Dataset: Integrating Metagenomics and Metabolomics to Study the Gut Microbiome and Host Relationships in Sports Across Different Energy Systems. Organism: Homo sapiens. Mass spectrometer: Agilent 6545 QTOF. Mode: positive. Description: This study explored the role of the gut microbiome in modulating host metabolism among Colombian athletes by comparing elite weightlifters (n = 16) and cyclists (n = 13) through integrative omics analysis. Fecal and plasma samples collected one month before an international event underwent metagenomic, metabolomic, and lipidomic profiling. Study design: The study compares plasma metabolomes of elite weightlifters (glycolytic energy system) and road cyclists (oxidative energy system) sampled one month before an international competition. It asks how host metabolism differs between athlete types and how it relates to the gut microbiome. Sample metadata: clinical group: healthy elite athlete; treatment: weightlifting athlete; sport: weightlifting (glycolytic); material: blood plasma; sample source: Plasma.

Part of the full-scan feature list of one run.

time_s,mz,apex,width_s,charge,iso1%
908,820.528,1.3e4,8,1,45
908,788.559,1.2e4,6,1,52
908,764.559,1.0e4,7,-,-
908,778.537,9.9e3,6,1,44
909,782.572,4.8e5,113,-,-
909,732.555,5.9e4,100,1,44
909,835.605,3.8e4,120,-,-
909,786.657,3.2e4,18,1,50
909,757.559,1.8e4,96,-,-
911,336.327,1.3e4,5,1,29
918,535.398,1.3e4,5,1,32
923,759.631,2.0e4,8,-,-
923,512.468,9.8e3,4,-,-
924,538.484,9.6e3,4,1,46
925,704.636,3.1e4,8,-,-
925,825.483,1.0e4,47,1,51
927,706.586,1.3e4,56,1,26
928,703.577,7.4e5,48,1,42
928,734.568,1.2e4,142,-,-
929,701.561,4.2e5,28,1,42
930,184.074,5.3e4,81,-,-
930,723.543,3.6e4,27,-,-
931,371.102,2.2e4,4,1,34
931,741.533,1.0e4,44,-,-
932,701.616,4.2e4,16,-,-
933,724.544,1.8e4,27,-,-
936,371.101,2.2e4,4,-,-
938,521.421,2.1e4,7,1,37
943,786.658,3.1e4,16,-,-
943,732.608,1.3e4,94,-,-
948,731.606,1.8e4,103,-,-
949,469.390,1.1e5,4,1,29
949,806.633,5.6e4,46,-,-
949,491.372,2.8e4,5,1,28
949,433.368,2.3e4,4,1,37
949,415.357,1.6e4,4,1,27
949,451.379,1.2e4,4,1,30
949,367.358,1.1e4,4,-,-
952,339.381,1.3e4,10,-,-
953,807.635,3.2e4,7,-,-
953,503.410,2.0e4,6,1,39
953,406.368,9.1e3,9,-,-
954,806.572,5.6e5,58,1,51
954,725.559,1.1e5,5,1,41
954,521.421,9.2e4,8,1,32
954,561.414,3.9e4,7,1,31
954,816.590,1.8e4,6,1,61
954,844.526,1.3e4,34,1,52
954,764.558,1.1e4,6,-,-
955,780.554,5.3e5,6,1,45
955,828.553,1.3e5,5,1,50
955,804.554,6.8e4,6,-,-
955,801.554,6.6e4,8,1,62
955,856.584,2.0e4,6,1,52
955,419.317,1.2e4,38,-,-
955,820.586,1.2e4,29,1,50
955,313.168,1.0e4,5,-,-
955,354.194,1.0e4,4,1,27
956,406.330,9.0e4,9,1,24
956,219.175,2.5e4,8,1,16
956,321.316,1.7e4,10,1,24
956,422.304,1.2e4,9,1,30
957,338.343,5.8e5,10,1,24
957,384.348,1.3e4,10,-,-
957,820.619,9.3e3,58,-,-
959,758.685,1.9e4,6,-,-
960,563.429,6.1e4,4,1,35
960,281.248,3.2e4,4,1,22
960,772.618,1.1e4,70,-,-
960,474.314,9.6e3,4,-,-
960,317.269,9.0e3,4,-,-
963,696.652,1.2e4,20,1,51
964,812.670,1.6e4,121,-,-
965,469.390,2.7e4,5,1,29
965,746.603,1.0e4,165,-,-
966,810.602,2.6e5,117,1,46
966,810.660,3.4e4,6,-,-
966,577.483,3.4e4,6,1,38
967,780.555,9.9e5,5,1,48
967,828.554,1.2e5,5,1,52
967,832.585,1.1e5,6,1,48
967,725.559,1.1e5,5,1,42
967,796.527,8.7e4,7,1,43
967,804.553,7.5e4,5,1,51
967,834.602,7.4e4,117,-,-
967,792.591,3.7e4,147,1,50
967,723.542,2.9e4,5,-,-
967,796.617,2.6e4,99,1,44
967,796.585,2.5e4,13,1,44
967,790.575,2.0e4,6,-,-
967,836.615,2.0e4,169,1,43
967,744.589,1.9e4,143,-,-
967,816.590,1.9e4,5,1,59
967,814.573,1.4e4,5,1,51
967,764.559,1.3e4,5,1,46
967,824.555,1.3e4,6,1,39
967,339.183,1.2e4,5,-,-
967,752.523,1.2e4,21,1,53
967,820.618,1.1e4,86,1,53
967,523.437,1.0e4,4,-,-
967,857.587,1.0e4,6,1,77
967,767.540,8.9e3,6,-,-
968,813.683,1.5e4,121,-,-
968,809.649,1.5e4,78,-,-
968,822.543,1.5e4,8,1,53
968,848.553,1.1e4,11,1,50
968,833.647,9.3e3,6,-,-
969,784.647,4.9e4,59,-,-
969,813.620,2.5e4,164,-,-
971,744.556,2.8e4,54,-,-
975,281.248,4.9e4,4,1,20
975,563.429,3.6e4,5,1,43
975,811.667,2.9e4,144,-,-
975,317.269,1.1e4,4,-,-
975,299.259,1.1e4,6,-,-
976,758.575,1.5e6,135,1,71
976,759.643,9.4e4,79,-,-
976,785.651,3.3e4,151,-,-
976,310.311,1.4e4,5,1,30
976,745.559,1.3e4,54,-,-
976,381.301,1.2e4,5,-,-
977,518.370,1.7e4,5,1,39
978,601.441,1.3e4,6,2,63
978,495.405,9.4e3,6,1,35
979,758.669,1.6e5,47,-,-
981,579.428,2.0e4,8,2,77
982,579.426,1.6e4,7,2,92
984,557.414,1.7e4,5,2,63
985,760.645,6.0e4,83,-,-
985,577.484,1.5e4,14,-,-
987,730.540,5.5e4,45,-,-
987,535.401,1.5e4,5,2,53
987,494.567,1.2e4,5,1,42
990,647.514,1.6e4,12,1,41
990,336.327,1.5e4,5,1,30
990,523.436,1.2e4,6,1,47
991,640.589,4.5e4,5,1,45
991,731.543,2.5e4,46,-,-
991,495.405,1.5e4,4,1,43
992,577.484,1.8e4,5,1,40
992,406.330,1.2e4,7,-,-
992,617.476,1.1e4,5,-,-
992,341.306,9.6e3,4,-,-
993,340.357,1.1e4,8,1,24
994,666.606,1.4e4,7,1,37
995,760.584,5.2e5,131,1,33
995,772.588,3.0e4,144,1,53
995,610.578,1.3e4,5,1,28
995,797.625,9.1e3,8,-,-
996,563.430,2.9e4,5,1,40
996,531.409,2.1e4,13,1,40
996,484.343,1.4e4,5,1,32
997,416.353,1.7e4,5,1,35
998,628.196,1.9e4,4,1,55
998,371.102,1.3e4,4,1,36
1000,787.665,2.3e4,11,-,-
1000,832.635,1.3e4,10,1,51
1001,366.374,1.5e4,8,1,32
1002,629.196,9.3e3,3,-,-
1003,789.618,2.3e4,176,-,-
1004,746.570,1.2e4,92,-,-
1005,774.598,9.2e3,163,-,-
1006,596.498,1.2e4,5,-,-
1008,729.592,5.7e4,57,1,54
1008,700.558,1.4e4,5,-,-
1009,568.429,4.2e4,5,1,43
1010,758.686,1.9e4,15,-,-
1010,656.532,1.5e4,5,1,43
1011,772.619,1.2e4,23,-,-
1013,784.646,3.9e4,11,-,-
1013,612.507,1.8e4,5,1,32
1013,814.626,1.1e4,147,1,37
1013,685.437,9.4e3,22,-,-
1014,407.389,2.5e4,5,1,31
1014,281.248,1.6e4,7,1,19
1014,465.392,1.6e4,4,1,27
1014,270.316,1.3e4,156,-,-
1015,591.461,2.0e4,7,1,44
1015,568.479,1.9e4,5,1,42
1016,680.482,3.5e4,23,1,44
1016,764.542,1.8e4,33,1,53
1017,663.456,2.6e5,27,1,47
1017,524.453,1.9e4,5,1,31
1017,366.374,1.5e4,8,1,32
1018,708.513,1.2e4,20,-,-
1019,615.461,1.7e4,7,1,42
1019,593.478,1.7e4,13,-,-
1019,480.427,1.4e4,6,-,-
1020,522.599,2.3e4,7,1,39
1020,881.481,1.4e4,56,-,-
1020,419.374,1.1e4,5,-,-
1020,375.348,1.0e4,5,1,21
1021,298.348,2.5e4,177,-,-
1021,682.547,1.0e4,6,1,46
1022,673.530,2.0e4,24,1,44
1023,520.437,7.1e4,15,1,35
1023,566.413,3.4e4,4,1,48
1023,638.521,1.3e4,6,1,43
1024,577.484,8.1e4,8,1,39
1024,595.495,8.1e4,6,1,37
1024,559.473,1.7e4,18,1,38
1024,332.332,1.3e4,185,-,-
1024,435.348,1.2e4,6,-,-
1024,633.452,1.1e4,11,-,-
1025,594.495,1.6e4,5,-,-
1026,584.264,5.5e5,7,-,-
1026,585.270,4.9e5,5,1,30
1026,299.140,4.1e5,5,1,18
1026,581.240,8.1e4,5,1,45
1026,283.108,8.0e4,5,1,19
1026,583.255,4.1e4,5,-,-
1026,1042.687,3.1e4,4,1,67
1026,607.254,2.2e4,6,1,46
1026,603.222,1.8e4,6,1,37
1026,241.097,1.4e4,5,-,-
1026,295.108,1.1e4,5,-,-
1027,610.185,4.9e4,20,1,59
1027,286.132,3.0e4,7,1,21
1027,550.469,1.4e4,5,1,45
1027,686.185,1.1e4,12,-,-
1028,668.620,6.1e4,8,1,45
1028,355.070,1.1e4,23,1,29
1029,279.232,2.2e4,21,-,-
1029,506.441,1.2e4,7,1,30
1029,371.102,9.4e3,10,1,37
1030,780.555,4.4e5,8,-,-
1030,790.574,3.4e4,5,1,53
1030,802.538,2.6e4,5,1,47
1030,796.527,2.4e4,12,1,50
1030,828.553,2.0e4,6,1,54
1030,575.467,1.9e4,10,1,36
1030,505.426,1.5e4,5,-,-
1030,523.437,1.3e4,4,-,-
1030,830.568,1.2e4,6,-,-
1031,790.620,9.3e3,164,1,35
1031,597.450,9.0e3,11,-,-
1032,756.556,7.4e4,64,1,47
1032,519.403,4.2e4,4,1,33
1032,787.663,2.5e4,10,-,-
1032,694.635,1.0e4,12,1,54
1032,763.595,9.3e3,134,-,-
1033,638.610,1.5e4,9,1,47
1035,617.477,1.2e5,26,1,40
1035,634.454,1.2e4,60,-,-
1036,690.564,2.4e4,50,-,-
1037,880.478,2.3e4,33,-,-
1037,983.259,1.3e4,75,1,97
1039,776.234,1.6e4,6,1,72
1039,854.573,1.1e4,20,-,-
1040,593.477,1.7e4,20,1,43
1041,149.024,3.0e5,5,1,9
1041,121.029,2.8e4,4,-,-
1041,391.286,2.3e4,5,1,27
1041,413.267,2.2e4,5,1,28
1041,121.051,2.2e4,154,-,-
1041,304.301,1.9e4,159,-,-
1041,167.034,1.7e4,4,-,-
1041,568.429,1.6e4,5,1,49
1042,435.348,1.4e4,5,-,-
1043,619.492,6.6e4,10,1,40
1043,591.461,1.8e4,7,1,53
1043,982.259,1.6e4,61,-,-
1043,281.248,1.6e4,17,1,21
1044,689.561,5.0e4,51,-,-
1044,473.319,1.6e4,4,-,-
1045,908.508,9.0e3,40,1,60
1046,547.521,1.8e4,7,1,43
1047,760.645,4.7e4,4,-,-
1047,778.540,3.0e4,31,1,50
1048,579.499,1.5e4,7,1,39
1048,628.376,9.3e3,24,1,41
1049,597.508,1.1e4,13,1,34
1051,226.217,1.2e4,5,-,-
1051,776.233,1.2e4,6,1,75
1051,406.330,1.2e4,28,-,-
1052,338.344,1.3e6,6,1,33
1052,675.678,1.3e5,4,1,51
1052,321.316,5.4e4,5,1,26
1052,303.305,1.3e4,4,-,-
1052,198.186,1.1e4,5,-,-
1052,254.248,1.1e4,4,-,-
1052,268.264,1.0e4,5,-,-
1052,114.091,1.0e4,5,-,-
1052,240.233,1.0e4,5,-,-
1052,282.280,1.0e4,5,-,-
1052,212.202,9.9e3,4,-,-
1052,184.170,9.4e3,4,-,-
1058,459.303,6.1e4,5,1,27
1058,760.646,4.9e4,13,-,-
1058,787.665,2.9e4,18,-,-
1058,403.240,1.1e4,5,1,22
1058,476.330,1.0e4,5,1,34
1059,767.579,3.7e4,75,-,-
1060,762.592,4.2e4,137,-,-
1060,597.510,1.1e4,7,1,43
1061,786.603,5.0e5,124,1,45
1061,579.500,1.3e4,7,1,42
1062,797.531,1.1e4,22,-,-
1063,519.140,5.7e4,12,1,45
1063,415.037,2.1e4,12,-,-
1063,702.214,1.4e4,5,-,-
1063,703.215,1.1e4,5,-,-
1063,904.479,1.0e4,20,-,-
1063,704.213,9.5e3,5,1,37
1064,536.167,3.0e5,12,1,49
1064,769.595,8.3e4,81,-,-
1064,503.108,5.1e4,12,1,43
1064,281.052,4.0e4,12,1,29
1064,416.037,1.0e4,12,-,-
1064,822.540,9.5e3,23,-,-
1065,796.615,3.1e4,31,1,37
1065,745.595,2.5e4,56,1,48
1065,149.045,1.3e4,13,1,15
1065,816.590,1.0e4,24,1,65
1065,595.495,9.7e3,11,1,40
1067,804.554,1.1e5,20,1,47
1067,766.576,7.6e4,75,-,-
1067,786.661,5.7e4,130,-,-
1067,742.576,5.0e4,57,1,50
1067,770.601,3.7e4,90,1,33
1068,784.586,5.7e5,30,1,39
1068,768.592,1.8e5,81,-,-
1068,794.608,1.3e5,29,1,48
1068,783.638,6.5e4,23,-,-
1068,818.606,1.6e4,51,-,-
1069,782.574,1.2e6,30,1,56
1069,744.591,5.6e4,33,-,-
1069,619.492,5.4e4,16,1,41
1069,820.528,2.1e4,18,1,50
1070,253.253,1.2e4,9,-,-
1071,281.248,3.5e4,9,1,21
1072,784.649,6.0e4,28,-,-
1072,772.619,1.1e4,25,-,-
1073,369.352,1.4e4,35,1,27
1074,98.961,5.8e4,24,-,-
1075,85.943,1.3e4,37,-,-
1076,884.498,1.1e4,18,1,60
1077,860.498,9.0e3,19,-,-
1078,116.972,9.9e3,25,-,-
1078,615.456,9.2e3,8,2,82
1080,57.935,1.2e4,24,-,-
1080,478.330,1.1e4,24,-,-
1081,75.946,2.9e4,27,-,-
1081,100.957,2.2e4,22,-,-
1082,593.443,9.3e3,9,2,74
1085,77.941,1.6e4,24,-,-
1093,619.492,1.6e4,10,1,43
1095,281.248,9.4e3,12,1,22
1137,453.784,1.8e4,36,1,17
1141,363.789,9.3e3,60,-,-
1146,71.929,3.9e4,76,-,-
1147,89.940,1.4e4,86,-,-
1166,88.932,4.3e4,60,-,-
1167,81.938,3.5e4,56,1,5
1167,70.942,1.9e4,59,-,-
1167,55.935,1.8e4,71,1,5
1167,113.964,1.8e4,61,-,-
1168,190.872,1.3e4,30,1,9
1169,99.948,1.1e5,55,-,-
1169,106.942,1.2e4,58,-,-
1170,72.937,2.6e5,63,-,-
1170,90.948,6.6e4,68,-,-
1171,73.945,3.8e4,75,-,-
1172,105.935,2.6e4,79,-,-
1172,246.862,1.3e4,26,-,-
